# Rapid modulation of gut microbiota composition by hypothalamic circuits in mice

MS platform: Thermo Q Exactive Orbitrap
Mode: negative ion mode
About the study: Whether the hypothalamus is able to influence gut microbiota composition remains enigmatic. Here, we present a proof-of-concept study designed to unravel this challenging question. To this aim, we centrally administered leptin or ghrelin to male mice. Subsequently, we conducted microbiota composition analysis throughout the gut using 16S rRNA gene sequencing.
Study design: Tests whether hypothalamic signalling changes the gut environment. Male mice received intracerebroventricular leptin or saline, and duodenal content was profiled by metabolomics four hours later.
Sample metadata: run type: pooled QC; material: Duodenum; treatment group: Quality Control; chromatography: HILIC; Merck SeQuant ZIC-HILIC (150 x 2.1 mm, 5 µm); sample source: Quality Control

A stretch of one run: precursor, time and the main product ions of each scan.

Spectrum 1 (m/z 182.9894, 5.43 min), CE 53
> 70 % at m/z 68.9958.
10–30 % at m/z 112.9871.

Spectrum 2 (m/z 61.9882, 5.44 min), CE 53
> 70 % at m/z 61.9883.

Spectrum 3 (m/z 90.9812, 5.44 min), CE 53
> 70 % at m/z 87.2498 83.5925 55.7668 51.3411.

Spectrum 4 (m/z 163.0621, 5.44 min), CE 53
> 70 % at m/z 91.9904.
10–30 % at m/z 118.9940 112.8321 71.0135 53.3972 50.1779.

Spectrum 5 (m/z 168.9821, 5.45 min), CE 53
> 70 % at m/z 96.9611.
10–30 % at m/z 91.9906 89.0250 79.9580 52.0111.

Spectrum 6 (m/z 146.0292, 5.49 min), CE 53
> 70 % at m/z 88.3030 81.4053.

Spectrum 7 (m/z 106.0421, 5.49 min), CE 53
> 70 % at m/z 91.9921.
10–30 % at m/z 82.5093 66.6844.

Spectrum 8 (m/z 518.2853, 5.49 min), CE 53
> 70 % at m/z 518.2904.
30–70 % at m/z 81.9537.
10–30 % at m/z 81.9621 79.9577.
≤ 10 % at m/z 469.7764 298.8748 178.1156 161.9256 82.9616 72.0739.

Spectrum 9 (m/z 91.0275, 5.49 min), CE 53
> 70 % at m/z 88.4660 77.1863 67.6685.
30–70 % at m/z 67.6607 58.1906 51.8465.

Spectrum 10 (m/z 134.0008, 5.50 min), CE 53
> 70 % at m/z 116.6694 116.2830.

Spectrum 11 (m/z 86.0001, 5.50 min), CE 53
> 70 % at m/z 58.3011.

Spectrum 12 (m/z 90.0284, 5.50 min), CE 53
> 70 % at m/z 90.0285.
30–70 % at m/z 56.5324 52.4369.
